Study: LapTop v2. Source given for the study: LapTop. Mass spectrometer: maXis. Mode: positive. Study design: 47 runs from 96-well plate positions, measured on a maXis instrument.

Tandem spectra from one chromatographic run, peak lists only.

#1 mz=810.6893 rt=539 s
strong (>30%): 810.6833 430.9636
medium (5-30%): 265.9907 226.9717 401.9815 784.2654 362.9642 808.6099 773.1074 469.9721 228.9813 798.3881 129.9951 793.9496 807.6459 808.7592 728.0677 468.9502 798.3432 782.0369 761.5847 807.7059

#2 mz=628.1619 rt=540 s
strong (>30%): 628.1583
medium (5-30%): 216.9444 345.2355 625.4995 216.9707 565.6123 626.5271 496.8721 624.6855 371.2519 487.3653 226.9750 469.2301 624.1925 289.2014 326.2929 491.2892 583.4438 593.4293 309.2537 356.9469 158.9859

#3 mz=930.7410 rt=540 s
strong (>30%): 930.7506 927.8035 928.8000 927.7520
medium (5-30%): 362.9595 928.7094 265.9868 226.9754 659.5143 867.9261 741.4902 926.7561 844.7242 293.1649 317.9590 350.9832 417.8668 447.0510 451.2064 205.1470 645.4514 863.7071

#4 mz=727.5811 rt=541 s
strong (>30%): 685.4465 659.4657 725.4875 686.4380 706.1698 725.5369 726.0244 723.5719 704.4731 705.4879 725.5814 226.9520 441.2566 681.1092 686.1755 543.8676 724.5135 708.2678 660.4553 723.8095 661.4803 724.5740

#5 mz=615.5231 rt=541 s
strong (>30%): 317.1713
medium (5-30%): 613.4407 301.1399 305.2145 319.2405 551.7752 191.0674 319.2014 132.9896 374.8749 612.9334 196.0249 153.0904 307.2328 307.1108 193.1262 359.2518 613.6475 588.8110 149.0916 329.1653 329.9486

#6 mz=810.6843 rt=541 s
strong (>30%): 226.9514 158.9626 362.9383 129.9831 783.8752
medium (5-30%): 265.9641 200.9443 309.9995 351.2014 455.2889 807.0592 807.5972 186.8905 401.9400 394.3175 239.9587 294.2636 294.9386 798.8983 241.1122 559.3165 108.8712

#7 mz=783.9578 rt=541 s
strong (>30%): 781.5788 226.9545 430.9233 265.9540 760.1537 781.6510 362.9284 716.4966 502.2776 233.1265 729.0147 781.5228 315.3336 284.2766 748.0242 158.9670 765.6517 626.5677 728.4994 781.9810
medium (5-30%): 728.5349 135.0800

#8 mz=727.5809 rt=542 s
strong (>30%): 685.4378 705.4822 705.8193 724.8069 725.5034 725.5851 724.5075 686.4417 706.4827 706.1520 446.2556 417.2249 698.2508 265.9634 725.0449 697.9933 723.4623 226.9520 359.8940 471.2751 726.0080 663.5104

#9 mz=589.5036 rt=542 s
strong (>30%): 587.4272 587.5756 587.5443 365.1474 153.0860 155.8888 380.7475 287.1582 277.0023 570.0497 293.1400 554.8690 586.4290 275.1685 226.9520 351.9334 147.1174 249.1534 287.3537 338.1161 451.0277 275.1388

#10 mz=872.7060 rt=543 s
strong (>30%): 869.6239 869.6660 430.9160 226.9538 870.6451 265.9664 294.9416 566.8713 129.9899 871.0966 362.9227 469.9191 869.8510 870.0816 871.1906 833.2103 827.2456 802.1588 373.2417 848.0622
medium (5-30%): 401.9467 425.9421

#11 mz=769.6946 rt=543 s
strong (>30%): 226.9518 158.9670 767.6324 485.2952 513.3319
medium (5-30%): 767.5404 465.2691 197.9765 417.2247 765.5854 294.9447 767.5700 215.0064 387.2510 371.2237 432.9144 765.7755 217.0934 305.1392 590.8946 744.8320 401.9409

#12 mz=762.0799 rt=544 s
strong (>30%): 728.0090 727.5102 728.5173 759.5549
medium (5-30%): 729.0111 226.9491 265.9646 758.5656 760.5446 726.5105 729.5237 365.1342 430.9091 741.1477 745.4896 728.6949 364.1542 727.6363 365.2099 760.0777 220.1334 158.9826

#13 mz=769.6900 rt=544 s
strong (>30%): 226.9528 362.9293 486.2919
medium (5-30%): 767.5676 745.5199 745.1792 265.9543 430.9177 158.9669 631.4495 487.2998 757.2313 471.3020 90.9740 748.1695 117.0924 336.1735 361.2495 496.3188 739.0325 729.5219 732.7588

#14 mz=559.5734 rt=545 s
strong (>30%): 233.1181 139.0327 207.1962 149.1302 184.8907 254.9465 217.0777 516.3979 190.0515 219.1010
medium (5-30%): 118.9693 316.1918 174.1244 243.0208 270.2350 357.9484 428.9001 320.1858 288.1585 297.0601 229.0484 303.2025

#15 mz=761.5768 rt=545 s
strong (>30%): 727.5062 728.0063 728.5117
medium (5-30%): 758.5562 759.5548 226.9491 362.9342 365.1377 729.0273 727.5850 728.1174 469.9280 715.4825 729.5235 760.0305 282.9501 314.9942 723.9166 420.8882 723.5368 305.1759
weak (<5%): 203.0578

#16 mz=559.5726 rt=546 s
strong (>30%): 557.4335 225.8964 556.3947 282.2788 557.5063 150.0423 557.3333 184.8895 323.1390 158.9619 217.0719 233.1109 119.0518 286.2815 337.0989 263.1720 288.1924 303.1646 249.1630 435.2409 219.0069 279.1465

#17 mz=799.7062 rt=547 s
strong (>30%): 226.9490 728.0107 727.5070 795.6258 129.9866 660.4409 513.2894 514.3578 515.3210 796.6364 702.5052 539.4290 545.3615 776.8340 669.9656 365.1173 485.2836 797.0734 699.8619 347.1954 618.3851 797.7964

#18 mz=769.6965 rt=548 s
strong (>30%): 226.9511 158.9652 486.2986 487.3082
medium (5-30%): 631.9797 485.2871 488.3161 294.9416 430.9220 767.5486 197.9732 362.9291 745.5153 766.9352 750.7646 653.9381 767.5838 372.2158 265.9615 745.8309 269.1384 767.2106

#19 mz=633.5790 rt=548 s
strong (>30%): 226.9526
medium (5-30%): 158.9650 362.9280 631.4683 630.4805 430.9148 317.1718 631.5815 631.9232 321.2398 347.2240 629.4578 348.2246 365.1345 109.1038 630.3996 217.0079 294.9310 322.2609 265.9608 589.4246 119.9781

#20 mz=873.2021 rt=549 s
strong (>30%): 430.9121 871.6223 469.9238 871.6447 869.6196 870.6174 362.9265 537.8975 559.5231 870.6949 226.9550 129.9845 828.5651 158.9650 265.9627 430.9687 527.4109 599.4896
medium (5-30%): 780.1476 797.0004 498.9033 607.5157

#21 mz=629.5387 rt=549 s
strong (>30%): 317.1744 347.2247
medium (5-30%): 627.4516 318.1759 191.0323 543.3812 626.5021 301.2016 585.5300 586.4639 120.0826 219.0573 257.2925 573.4241 301.1740 371.2509 373.2369 447.2800 57.0734 129.0882 226.9530 319.1697

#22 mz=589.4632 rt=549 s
strong (>30%): 303.1904 587.4156 275.1593 188.8285 306.1778 587.4648 320.0905 586.9311 181.9543 181.0809 164.1103 175.0444 222.9773 557.4092 558.3815 586.9696 252.8874 273.1396 383.9894 587.3715 191.1913 300.8842

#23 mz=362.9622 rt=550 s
strong (>30%): 226.9510 360.2429 243.0957 158.9631 289.8833 163.0726 147.0904 305.9656 257.1139 296.9854 361.2329 243.0027 281.8246 92.9451
medium (5-30%): 146.1514 360.1836 318.2041 181.0782 295.0216 361.2697 293.1767 160.1805

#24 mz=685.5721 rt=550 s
strong (>30%): 401.2314 402.2329
medium (5-30%): 403.2370 681.5339 239.1239 404.2638 429.2624 401.2917 105.0707
weak (<5%): 311.3214 403.9920 619.4863 197.1178 223.1022 544.3092 252.9098 173.0952 401.3407 125.0914 154.1282 183.1105 143.0858

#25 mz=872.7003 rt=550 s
strong (>30%): 226.9530 430.9141 869.6685 869.6224 629.4681 870.6169 362.9222 843.5844 401.9304
medium (5-30%): 870.6567 469.9286 869.1333 498.9100 431.9171 560.5315 804.6035 868.6259 699.5796 869.9309 870.5712 605.8873 440.9734

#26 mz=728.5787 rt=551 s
strong (>30%): 726.0129 726.5933 725.5162 726.5134 226.9507 725.5960 685.4403 469.2988 725.6541 724.4957
medium (5-30%): 365.1427 337.1034 686.4406 702.7495 595.4763 458.0305 727.0203 265.9653 726.8089 592.9158 610.5294 706.8303

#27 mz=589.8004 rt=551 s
strong (>30%): 587.3998 226.9502 587.5507 179.1409 564.0634 136.9262 130.0027 581.1791 398.8445 521.4613 433.9776 271.1813 293.1429 251.0222 244.1512 587.3123 478.8385 586.3369 525.4403 470.9387 578.3303 586.4574

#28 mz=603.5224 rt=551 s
strong (>30%): 347.2202 265.9634 348.2189 601.4526
medium (5-30%): 319.1885 600.4565 158.9636 129.9881 226.9528 142.9455 601.9203 495.1581 315.2070 570.4239 221.9720 302.1897 365.1420 347.2889 115.0783 293.1769 601.3228 296.9856

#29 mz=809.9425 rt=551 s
strong (>30%): 430.9157 265.9556 226.9520 469.9241 362.9330 807.5849 401.9324 728.0087 605.9102 363.9261 806.5858 786.5655 129.9843 521.4231 233.1057 806.8670 190.0548 727.4843 745.5397 778.5606 784.2382 301.2157

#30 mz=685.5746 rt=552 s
strong (>30%): 401.2318
medium (5-30%): 402.2339 129.9907 666.8048 403.2432 158.9635 431.2769 544.3921 427.2410 546.3890 681.5403 678.9473 683.4898
weak (<5%): 355.2904 564.0155 226.9496 432.2772 515.8298 661.6696 681.5975 243.9459 683.9804

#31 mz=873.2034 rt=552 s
strong (>30%): 226.9531 362.9254 265.9618 871.6309 871.6703 870.6594 871.6558 869.6621 158.9621 401.9355 605.9213
medium (5-30%): 498.9024 669.6629 430.9169 855.5465 803.6271 335.1889 467.8965 490.3197 197.9843 432.9421 722.7094

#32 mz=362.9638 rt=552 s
strong (>30%): 226.9529 158.9650 148.1656 307.1633 227.9577 145.0284 340.3089 361.2763 325.2161 317.2010 305.1732 129.9821 252.1164 323.9979 185.9539 304.1907 228.9616 290.1440 331.2215 347.2193 361.2030 158.8969

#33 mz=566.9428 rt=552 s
strong (>30%): 226.9514 158.9660
medium (5-30%): 265.9638 206.8161 564.3997 294.9388 565.4112 533.3091 362.9272 297.0059 536.3766 151.9338 304.9785 433.2608 564.9368 337.1103 129.9912 563.3498 181.9247 563.2082 564.8611 353.9722

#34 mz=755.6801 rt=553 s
strong (>30%): 504.3013 129.9879 753.0483 752.5699 443.2294 486.2843 753.2814 727.5050 719.5192 158.9636 185.1597 276.1772 313.2021 471.2882 689.5217 411.4587 190.9708 261.1046 445.6776 470.2983 501.2654 226.9535

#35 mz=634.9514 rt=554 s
strong (>30%): 226.9524
medium (5-30%): 158.9628 631.4824 632.5087 633.3850 430.9102 431.9094 589.7411 362.9293 129.9894 616.4767 153.8191 590.0648 142.8997 375.2548 377.2683 225.1107 337.0967 398.3903 631.5461 90.9776 493.4495

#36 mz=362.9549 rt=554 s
strong (>30%): 158.9647 226.9543 361.2711
medium (5-30%): 247.1203 257.1832 322.8990 319.1722 243.1013 88.8931 262.0630 324.0399 361.0283 204.8384 249.1501 240.9233 215.0722 242.7540 262.1563 319.1473 255.0733 137.9350 227.0242

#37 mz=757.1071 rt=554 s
strong (>30%): 755.6002 226.9510 755.5092
medium (5-30%): 753.5511 728.0045 754.8301 754.5096 430.9018 727.5101 755.1677 470.2971 553.6302 712.1564 652.4522 282.9467 268.9713 751.9781 472.3415 473.3474 161.0218 753.0909 405.1906

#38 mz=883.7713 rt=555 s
strong (>30%): 881.6271 226.9483 225.1079 603.4188 629.3787 265.9654 828.5173 632.4130 880.6511 601.4143 628.3987 719.0078 845.6158 158.9662 362.9229 509.2244 197.1426 777.0717 208.1073 243.9516 573.9323 601.4859

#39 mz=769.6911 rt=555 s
strong (>30%): 226.9506 430.9110
medium (5-30%): 158.9568 362.9265 767.5557 767.6008 566.8934 498.9084 703.4995 333.9479 765.5870 767.4067 158.9735 485.2896 394.2458 294.9401 739.0991 745.1597 750.3976 265.9621 645.2797 733.9938

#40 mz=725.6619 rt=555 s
strong (>30%): 226.9485 686.4445 469.3073 417.2310 685.4250 705.4751 661.5300 584.0234 200.9496 706.1481 123.0840 183.9685 277.1465 295.2156 705.8059 495.3201 614.3954 655.9312 211.0899 619.0573 265.0040 269.2029

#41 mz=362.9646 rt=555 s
strong (>30%): 158.9639 226.9506 166.0644 277.2955 360.2205 227.0207 361.1998 100.0025 246.0962 90.9851 134.1178 105.0325 305.1063 326.7268 184.8866 296.1490 347.1794 44.9831 361.2321 305.1827 340.0440 161.1218

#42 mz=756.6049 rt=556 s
strong (>30%): 756.6045 226.9524 265.9625 754.8707 754.5392 730.8309 753.6053 362.9235 727.4943 129.9866 719.5107 216.9286
medium (5-30%): 754.5745 755.0665 236.9851 747.1722 417.8780 714.1120 752.9778 753.4958 485.2943 608.8788

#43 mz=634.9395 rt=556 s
strong (>30%): 226.9517
medium (5-30%): 362.9264 158.9632 631.4484 430.9126 159.9640 265.9650 631.9647 294.9417 632.5008 604.9009 498.9035 565.4868 600.9507 632.9294 289.1354 337.1193 362.0048 291.0150 323.2538 351.0376 227.9560

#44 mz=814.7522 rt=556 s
strong (>30%): 812.5917 226.9531 811.0496 265.9669 401.9436 811.5809 307.1911 813.1933 814.7407 791.8883 810.5768 46.0228 339.0298 591.9324 735.4236 811.8442 731.7665 772.2968 780.5319 812.2939 792.9071 770.5018

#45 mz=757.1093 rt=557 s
strong (>30%): 755.5980 226.9541 755.5156 725.4952 430.9184 754.1788 754.5937 265.9644 680.4643 717.8401 726.5239 736.2255 754.4969
medium (5-30%): 359.2547 362.9268 691.5267 712.3964 753.5756 332.2057 471.3124 740.4712 661.4426

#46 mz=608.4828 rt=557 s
strong (>30%): 265.9635 279.1628 605.4786 590.0745 605.5634 337.1093 584.2682 273.1650 130.0022 158.9628 261.1592 589.4063 590.4079 129.9818 197.0699 291.1941 465.2621 549.3617 576.3737 327.1859 397.2838 587.4063

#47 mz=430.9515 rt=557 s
strong (>30%): 226.9529 158.9618
medium (5-30%): 298.2160 159.9600 311.3202 429.3294 428.3233 305.1374 428.2369 227.9497 361.2249 90.9731 124.9441 362.0152 154.1992 311.2921 345.2634 205.1231 429.2168 429.2906 376.2653 260.1576

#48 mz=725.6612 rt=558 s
strong (>30%): 129.9889 417.2256 469.2872 721.9911 685.4367 301.2166 723.5884 235.0976 706.2090 691.2077 158.9606 445.2338 384.8772 686.4426 339.1900 723.5214 333.2104 390.2403 695.4961 401.2430 674.0009 706.1721

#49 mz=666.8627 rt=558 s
strong (>30%): 226.9509 664.4601 294.9412 265.9644 385.2381 663.5214 311.2920 651.2131
medium (5-30%): 641.7885 283.2777 566.8829 329.2439 558.4926 663.1365 129.9863 362.9256 413.2690 284.2693 191.0725 239.1286 663.8051 665.0992

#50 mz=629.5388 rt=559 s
strong (>30%): 317.1724 318.1753
medium (5-30%): 347.2094 345.2025 365.1323 627.4821 414.2511 346.2177 509.3278 119.9669 255.9413 142.9522 293.1761 311.1205 158.9640 158.9844 224.9887 311.9243 276.9414 313.2673 337.1060 98.0829

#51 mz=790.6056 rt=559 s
strong (>30%): 756.5345 226.9529 757.0287
medium (5-30%): 757.5237 788.5689 362.9289 788.0657 787.5853 265.9585 758.0322 789.0442 534.1489 786.5987 786.5602 788.6808 786.6580 604.0298 243.9827 452.3315 789.0916 401.9453 422.9208

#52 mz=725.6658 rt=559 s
strong (>30%): 685.4324 226.9514 725.6741 723.5519 686.4143 723.9892 724.0719 265.9632 629.0672 347.0137 705.8434 437.8999 300.9112 655.3611 417.2323 502.0256 579.7402 281.1667 311.0153 440.9345 321.3148 415.2109

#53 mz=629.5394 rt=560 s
strong (>30%): 317.1725
medium (5-30%): 347.2205 318.1745 345.2083 375.2520 626.5314 170.0473 591.5836 226.9557 303.2096 201.8331 135.0037 627.5598 216.9162 151.1429 319.1763 365.1325 348.2968 610.1153 158.9669 510.5495 627.4883

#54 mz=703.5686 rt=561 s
strong (>30%): 226.9534 701.5142 362.9246 430.9135 365.1364 158.9626 294.9379
medium (5-30%): 699.5226 265.9624 503.4482 179.9105 684.5123 702.0234 601.8865 531.2990 576.3842 699.9575 700.0103 366.1556 701.9779 273.1885 362.9964

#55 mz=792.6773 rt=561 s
strong (>30%): 756.5322 757.0320 757.5317
medium (5-30%): 482.3049 185.0395 789.0762 789.5632 763.2717 758.0261 612.5350 247.1515 640.4490 751.2687 758.5338 790.5878 757.1838 217.1272 158.9616 298.9203 783.6982 113.0264 492.2751

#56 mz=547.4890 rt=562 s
strong (>30%): 263.1609
medium (5-30%): 264.1653 263.1317 357.2861 242.0078 499.4130 185.2084 322.1062 413.2070 217.0803 545.3976 217.1272 379.2179 545.4580 265.1689 296.3268 298.3601 295.1504 305.1725 195.1595 365.1356 393.0303

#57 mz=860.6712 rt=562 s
strong (>30%): 792.5974 793.5952 857.6725
medium (5-30%): 226.9538 858.6686 794.5921 158.9640 857.6156 265.9616 291.1567 214.1575 830.6217 185.0433 594.6237 795.5340 267.0926 183.1008 388.8607 821.2005 236.9881 389.1842 856.6688

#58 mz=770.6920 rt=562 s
strong (>30%): 226.9503 362.9280 262.2544 430.9174 752.6089
medium (5-30%): 767.5530 590.5510 469.9128 431.9070 498.9034 485.2798 767.6002 591.5561 250.2568 768.5042 294.9337 566.8840 574.5519 338.6664 365.1383 280.2631 145.0591

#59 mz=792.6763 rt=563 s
strong (>30%): 757.0305 756.5294 757.5314 758.0275
medium (5-30%): 789.5829 376.3123 513.3059 789.0728 790.6447 265.9653 767.5317 790.5802 612.5126 323.1845 113.0241 362.9407 105.0335 336.1274 748.5468 315.1507 376.9400 114.0348

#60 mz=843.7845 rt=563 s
strong (>30%): 433.3428 434.3456 840.6548
medium (5-30%): 839.6519 265.9612 841.6363 756.5206 757.0243 491.3043 451.3484 298.2650 452.3671 226.9540 830.2793 783.8641 331.2164 434.2859 323.1058 802.1303 821.9233 184.8889 434.4890
